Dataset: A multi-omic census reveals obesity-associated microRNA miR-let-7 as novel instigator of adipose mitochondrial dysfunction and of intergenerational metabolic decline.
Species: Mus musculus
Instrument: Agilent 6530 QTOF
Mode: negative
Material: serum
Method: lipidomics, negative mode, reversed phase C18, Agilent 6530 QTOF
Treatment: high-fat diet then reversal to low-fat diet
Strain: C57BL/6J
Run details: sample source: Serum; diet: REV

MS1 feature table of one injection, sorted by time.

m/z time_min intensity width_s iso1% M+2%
397.226 8.61 1.2e3 83 - -
367.000 8.62 1.5e3 14 - -
240.977 8.62 1.5e3 10 - -
526.988 8.62 1.3e3 26 - -
238.999 8.62 1.1e3 9 - -
138.020 8.64 1.3e3 18 - -
750.695 8.64 1.3e3 10 - -
403.004 8.64 1.8e3 52 - -
299.142 8.64 1.4e3 9 - -
192.960 8.64 1.2e3 50 - -
171.094 8.65 1.2e3 8 - -
744.993 8.65 1.1e3 25 - -
608.992 8.66 1.5e3 47 - -
219.006 8.67 1.8e3 19 - -
1040.808 8.67 1.5e3 6 60 -
335.033 8.68 1.9e3 81 - -
225.008 8.68 1.4e3 5 - -
248.959 8.69 2.8e3 4 - -
712.657 8.69 1.2e3 7 - -
160.058 8.69 1.2e3 16 - -
307.026 8.69 1.2e3 21 - -
253.032 8.69 1.6e3 8 - -
489.286 8.69 1.2e3 4 - -
711.665 8.70 2.9e3 8 - -
499.169 8.70 1.5e3 70 - -
806.993 8.70 1.1e3 41 - -
693.656 8.70 1.1e3 12 - -
713.642 8.70 1.1e3 11 - -
240.978 8.70 1.1e3 3 - -
352.214 8.70 1.1e3 4 - -
1016.804 8.71 1.1e3 16 102 -
233.030 8.71 1.1e3 6 - -
220.999 8.72 1.6e3 15 - -
197.962 8.72 1.5e3 13 - -
225.013 8.72 1.5e3 3 - -
401.134 8.72 1.1e3 41 - -
358.997 8.73 2.0e3 26 - -
695.670 8.73 1.3e3 18 - -
101.000 8.73 2.2e3 2 - -
692.653 8.73 2.0e3 12 - -
730.645 8.73 1.6e3 9 53 -
311.171 8.73 1.3e3 4 - -
203.102 8.73 1.1e3 31 - -
754.692 8.74 3.0e3 10 51 -
808.663 8.74 1.6e3 12 57 -
288.023 8.74 1.6e3 3 - -
628.019 8.74 1.5e3 35 - -
698.623 8.74 1.2e3 13 - -
756.679 8.74 1.2e3 4 - -
240.100 8.74 1.1e3 3 - -
694.666 8.75 2.3e3 11 - -
297.082 8.76 1.4e3 13 - -
225.015 8.76 1.4e3 3 - -
757.667 8.76 1.2e3 9 - -
780.706 8.77 2.1e3 10 - -
288.015 8.77 1.5e3 6 - -
523.001 8.77 1.3e3 54 - -
146.972 8.77 1.1e3 13 - -
567.009 8.78 1.3e3 51 - -
725.669 8.78 1.2e3 4 - -
155.001 8.78 2.8e3 40 - -
234.975 8.78 1.5e3 54 - -
483.141 8.78 1.1e3 27 - -
381.225 8.78 1.1e3 16 - -
113.070 8.79 2.6e3 17 - -
423.129 8.79 1.4e3 9 - -
101.003 8.80 2.0e3 2 - -
421.156 8.80 1.7e3 40 - -
195.081 8.80 1.4e3 16 - -
781.708 8.80 1.2e3 9 - -
403.119 8.81 1.3e3 36 - -
159.109 8.81 1.1e3 7 - -
499.025 8.83 1.1e3 5 - -
307.022 8.83 1.3e3 13 - -
238.999 8.83 1.3e3 12 - -
552.039 8.84 1.3e3 3 - -
269.246 8.84 1.1e3 15 - -
415.307 8.84 1.1e3 8 - -
352.210 8.84 1.1e3 6 - -
219.004 8.85 1.8e3 5 - -
482.150 8.85 1.5e3 37 - -
375.176 8.85 1.2e3 13 - -
102.930 8.85 1.1e3 2 - -
128.034 8.85 1.1e3 2 - -
181.069 8.86 1.3e3 35 - -
478.988 8.86 1.2e3 28 - -
520.907 8.87 2.8e3 3 - -
100.999 8.87 2.3e3 4 - -
983.006 8.87 2.3e3 21 - -
792.861 8.87 2.2e3 8 - -
656.887 8.87 2.1e3 3 - -
113.988 8.87 2.0e3 247 - -
965.999 8.87 2.0e3 8 - -
384.934 8.87 1.9e3 3 - -
447.030 8.87 1.7e3 37 - -
1648.992 8.87 1.2e3 9 - -
301.009 8.87 1.1e3 3 - -
198.973 8.87 1.1e3 12 - -
276.991 8.88 3.2e3 110 - -
642.993 8.88 1.2e3 47 - -
608.995 8.88 1.3e3 11 - -
1079.976 8.88 1.1e3 36 52 -
731.010 8.88 1.1e3 41 - -
225.014 8.89 1.6e3 6 - -
305.214 8.90 2.4e3 13 - -
101.003 8.90 2.3e3 7 - -
181.068 8.90 1.2e3 12 - -
389.025 8.90 1.1e3 23 - -
283.032 8.91 2.7e3 19 - -
217.122 8.91 2.6e3 14 - -
396.985 8.91 1.2e3 26 - -
203.027 8.92 1.6e3 7 - -
240.096 8.92 1.3e3 28 - -
401.134 8.92 1.1e3 4 - -
202.031 8.93 1.3e3 20 - -
233.032 8.93 1.4e3 10 - -
130.943 8.93 1.4e3 16 - -
255.010 8.93 1.1e3 5 - -
197.963 8.94 1.3e3 6 - -
958.971 8.94 1.1e3 37 - -
449.001 8.95 2.1e3 32 - -
297.080 8.95 1.3e3 4 - -
352.212 8.95 1.1e3 15 - -
409.309 8.96 1.5e3 113 - -
356.966 8.96 1.2e3 24 - -
220.996 8.97 1.7e3 3 - -
138.018 8.97 1.3e3 3 - -
155.028 8.97 1.3e3 11 - -
134.047 8.97 1.1e3 4 - -
98.942 8.97 1.1e3 4 - -
340.125 8.97 1.5e3 34 - -
852.692 8.98 1.2e3 9 - -
160.058 8.98 1.2e3 6 - -
375.181 8.98 1.2e3 12 - -
403.004 8.99 2.1e3 27 - -
159.076 8.99 1.8e3 7 - -
195.083 8.99 1.2e3 6 - -
283.029 9.00 2.6e3 7 25 -
708.673 9.00 1.7e3 12 - -
197.961 9.00 1.6e3 16 - -
822.679 9.00 1.3e3 9 - -
430.155 9.00 1.2e3 49 - -
768.706 9.01 1.6e3 9 68 38
364.975 9.01 1.3e3 35 - -
415.304 9.01 1.2e3 13 - -
233.028 9.02 1.4e3 4 - -
374.992 9.03 2.9e3 121 - -
138.021 9.03 1.3e3 7 - -
240.094 9.03 1.2e3 3 - -
337.228 9.03 1.2e3 5 - -
311.167 9.04 1.3e3 32 - -
203.029 9.05 1.8e3 4 - -
212.100 9.06 1.1e3 14 - -
101.003 9.07 2.0e3 4 - -
520.966 9.07 1.3e3 15 - -
301.010 9.07 1.3e3 7 - -
179.056 9.08 1.6e3 30 - -
130.944 9.08 1.2e3 60 - -
146.969 9.09 1.4e3 22 - -
499.174 9.09 1.2e3 11 - -
375.175 9.10 1.3e3 12 - -
225.996 9.10 1.1e3 16 - -
277.185 9.11 1.7e3 11 - -
366.998 9.11 1.4e3 10 - -
225.015 9.12 1.7e3 10 - -
736.679 9.12 1.4e3 11 60 -
611.309 9.12 1.4e3 30 42 -
307.026 9.12 1.3e3 11 - -
223.140 9.12 2.7e3 11 - -
98.940 9.13 1.4e3 52 - -
649.011 9.13 1.4e3 40 - -
826.997 9.13 1.2e3 28 - -
409.309 9.14 1.5e3 24 - -
192.958 9.14 1.1e3 11 - -
138.019 9.15 1.4e3 12 - -
390.003 9.15 1.2e3 8 - -
305.162 9.17 2.1e3 6 - -
253.030 9.17 1.9e3 36 - -
233.027 9.17 1.6e3 6 - -
217.122 9.17 2.6e3 5 - -
256.236 9.17 2.0e3 108 - -
423.132 9.17 1.3e3 13 - -
466.312 9.17 1.1e3 6 - -
118.969 9.18 2.0e3 73 - -
485.007 9.18 1.8e3 85 - -
401.133 9.18 1.2e3 15 - -
155.001 9.19 2.8e3 33 - -
520.908 9.19 1.2e3 9 - -
277.183 9.20 2.0e3 20 - -
489.283 9.20 1.5e3 12 - -
319.228 9.20 1.1e3 78 - -
220.999 9.22 2.2e3 40 - -
366.995 9.22 1.2e3 5 - -
182.987 9.22 1.1e3 20 - -
879.038 9.22 1.1e3 54 - -
305.215 9.22 2.4e3 17 - -
202.031 9.22 1.3e3 3 - -
198.975 9.22 1.2e3 23 - -
752.710 9.23 2.6e3 8 58 26
100.999 9.23 2.1e3 11 - -
179.057 9.23 1.6e3 26 - -
225.014 9.23 1.4e3 4 - -
155.027 9.24 1.7e3 10 - -
219.003 9.24 1.2e3 4 - -
274.964 9.24 1.1e3 27 - -
307.025 9.25 1.3e3 8 - -
367.001 9.25 1.3e3 6 - -
238.998 9.25 1.3e3 11 - -
1037.013 9.25 1.1e3 8 - -
305.165 9.26 2.0e3 4 - -
401.139 9.26 1.1e3 2 - -
223.140 9.26 2.9e3 10 - -
309.173 9.26 2.5e3 136 - -
836.698 9.26 1.4e3 10 66 -
337.229 9.26 1.3e3 18 - -
720.686 9.26 1.2e3 9 68 -
98.939 9.26 1.1e3 5 - -
302.999 9.26 1.1e3 32 - -
782.724 9.27 2.8e3 8 59 -
722.699 9.27 2.3e3 10 56 -
253.030 9.27 1.9e3 9 - -
777.008 9.27 1.3e3 23 - -
353.201 9.28 1.6e3 17 - -
375.176 9.28 1.3e3 13 - -
269.088 9.29 2.1e3 27 - -
808.737 9.29 1.7e3 8 62 -
499.033 9.29 1.4e3 4 - -
783.020 9.29 1.2e3 49 - -
301.006 9.30 1.3e3 14 - -
758.678 9.31 1.3e3 10 59 -
282.974 9.31 1.1e3 7 - -
197.962 9.31 1.6e3 19 - -
745.001 9.31 1.2e3 38 - -
234.976 9.32 1.3e3 24 - -
383.175 9.32 1.2e3 16 - -
447.029 9.33 1.7e3 21 - -
454.117 9.33 1.6e3 65 - -
499.028 9.33 1.3e3 11 - -
146.970 9.34 1.2e3 2 - -
403.119 9.35 1.5e3 80 - -
340.126 9.35 1.4e3 11 - -
138.021 9.35 1.1e3 3 - -
341.107 9.36 1.9e3 10 - -
383.169 9.36 1.3e3 9 - -
239.000 9.36 1.2e3 4 - -
102.933 9.36 1.1e3 12 - -
489.280 9.36 1.3e3 14 - -
581.028 9.36 1.3e3 14 - -
269.244 9.36 1.1e3 11 - -
225.994 9.36 1.1e3 3 - -
611.313 9.37 1.4e3 15 - -
253.030 9.39 1.8e3 12 - -
203.027 9.40 1.7e3 16 - -
602.975 9.40 1.7e3 42 - -
139.005 9.40 1.1e3 11 - -
283.030 9.41 2.8e3 28 - -
499.035 9.41 1.1e3 5 - -
209.004 9.41 2.9e3 279 - -
520.967 9.41 1.4e3 12 - -
423.132 9.41 1.4e3 21 - -
138.019 9.41 1.3e3 6 - -
421.160 9.43 1.5e3 4 - -
299.140 9.43 1.4e3 3 - -
301.010 9.43 1.2e3 8 - -
409.306 9.44 1.7e3 11 - -
174.004 9.45 1.4e3 8 - -
879.038 9.46 1.2e3 11 - -
269.245 9.46 1.1e3 4 - -
311.168 9.46 1.3e3 20 - -
777.011 9.46 1.2e3 4 - -
197.961 9.47 1.5e3 4 - -
766.727 9.48 2.5e3 7 59 23
352.212 9.48 1.3e3 39 - -
375.179 9.48 1.2e3 9 - -
381.227 9.48 1.1e3 4 - -
225.995 9.48 1.1e3 13 - -
687.003 9.49 1.3e3 31 - -
581.020 9.49 1.1e3 8 - -
523.002 9.50 1.6e3 42 - -
421.156 9.51 1.5e3 5 - -
203.103 9.51 1.2e3 13 - -
282.975 9.51 1.1e3 4 - -
447.026 9.52 1.7e3 10 - -
796.738 9.52 1.5e3 7 - -
736.713 9.52 1.2e3 14 - -
389.022 9.52 1.1e3 9 - -
297.086 9.53 1.5e3 4 - -
198.974 9.53 1.3e3 43 - -
307.025 9.54 1.5e3 10 - -
731.008 9.54 1.3e3 21 - -
752.710 9.55 1.3e3 12 69 -
375.175 9.55 1.3e3 7 - -
225.015 9.55 1.7e3 5 - -
560.991 9.55 1.5e3 89 - -
179.058 9.55 1.4e3 4 - -
340.128 9.55 1.4e3 5 - -
159.112 9.55 1.1e3 6 - -
192.958 9.55 1.1e3 13 - -
797.738 9.55 1.1e3 9 - -
159.076 9.56 1.8e3 11 - -
687.009 9.56 1.1e3 6 - -
217.122 9.57 2.6e3 7 - -
447.030 9.57 2.3e3 13 - -
288.015 9.57 1.7e3 5 - -
253.034 9.58 1.7e3 3 - -
522.999 9.58 1.4e3 3 - -
438.974 9.58 1.3e3 5 - -
520.905 9.58 1.3e3 4 - -
1037.004 9.58 1.1e3 21 - -
297.082 9.59 1.6e3 41 - -
499.169 9.59 1.3e3 49 - -
376.103 9.60 1.9e3 4 - -
383.172 9.60 1.3e3 14 - -
401.136 9.61 1.4e3 16 - -
383.012 9.61 1.2e3 24 - -
307.028 9.62 1.3e3 3 - -
745.013 9.62 1.1e3 3 - -
283.033 9.63 2.8e3 9 - -
113.070 9.63 2.6e3 12 - -
202.029 9.63 1.4e3 3 - -
234.974 9.63 1.2e3 4 - -
379.084 9.63 1.1e3 4 - -
192.957 9.63 1.1e3 4 - -
448.999 9.64 2.1e3 31 - -
381.227 9.64 1.1e3 16 - -
489.279 9.65 1.3e3 3 - -
581.029 9.65 1.2e3 6 - -
687.001 9.65 1.1e3 6 - -
580.394 9.67 1.1e3 50 - -
225.021 9.68 1.8e3 4 - -
337.229 9.68 1.3e3 14 - -
826.996 9.68 1.1e3 9 - -
113.071 9.69 2.7e3 5 - -
101.000 9.70 2.2e3 16 - -
220.998 9.70 1.8e3 16 - -
142.116 9.70 1.1e3 7 - -
159.109 9.70 1.1e3 10 - -
353.203 9.70 1.7e3 26 - -
234.977 9.71 1.2e3 14 - -
212.095 9.71 1.2e3 6 - -
155.003 9.72 2.9e3 26 - -
415.306 9.72 1.4e3 55 - -
233.030 9.72 1.3e3 27 - -
238.998 9.73 1.5e3 17 - -
806.992 9.73 1.3e3 14 - -
195.082 9.74 1.2e3 7 - -
396.987 9.74 1.1e3 29 - -
192.960 9.74 1.1e3 23 - -
305.214 9.75 2.7e3 15 - -
182.989 9.75 1.2e3 11 - -
483.137 9.75 1.1e3 9 - -
341.109 9.75 2.2e3 34 - -
101.004 9.75 2.1e3 7 - -
288.015 9.75 1.7e3 9 - -
171.095 9.75 1.1e3 11 - -
283.031 9.76 3.1e3 13 - -
217.122 9.76 2.6e3 19 - -
767.729 9.76 1.5e3 8 - -
750.731 9.77 1.7e3 10 52 -
276.992 9.78 2.9e3 45 - -
864.736 9.78 1.4e3 2 - -
160.059 9.79 1.2e3 12 - -
202.987 9.79 1.1e3 9 - -
340.126 9.80 1.5e3 18 - -
159.109 9.80 1.1e3 2 - -
766.728 9.80 2.1e3 10 - -
202.031 9.80 1.4e3 13 - -
311.167 9.80 1.3e3 33 - -
1037.014 9.80 1.1e3 6 - -
810.752 9.81 2.1e3 8 65 -
239.000 9.81 1.3e3 9 - -
478.986 9.81 1.3e3 4 - -
581.035 9.82 1.2e3 6 - -
523.000 9.83 1.6e3 23 - -
181.067 9.83 1.4e3 4 - -
387.190 9.84 1.6e3 4 - -
499.034 9.84 1.5e3 50 - -
772.994 9.84 1.1e3 35 - -
379.089 9.84 1.1e3 10 - -
240.099 9.84 1.3e3 5 - -
375.175 9.84 1.3e3 16 - -
792.854 9.84 1.1e3 3 - -
489.284 9.85 1.5e3 20 - -
757.020 9.85 1.1e3 32 - -
113.071 9.86 2.5e3 4 - -
449.002 9.86 2.2e3 15 - -
421.157 9.86 1.7e3 15 - -
307.026 9.86 1.6e3 24 - -
159.112 9.86 1.2e3 3 - -
397.227 9.86 1.1e3 12 - -
520.964 9.87 1.9e3 21 - -
356.965 9.87 1.4e3 40 - -
142.118 9.87 1.2e3 5 - -
240.979 9.88 1.7e3 48 - -
299.142 9.88 1.5e3 7 - -
390.002 9.88 1.4e3 30 - -
489.287 9.88 1.2e3 4 - -
867.006 9.90 1.5e3 87 - -
478.991 9.90 1.2e3 6 - -
101.003 9.91 2.4e3 2 - -
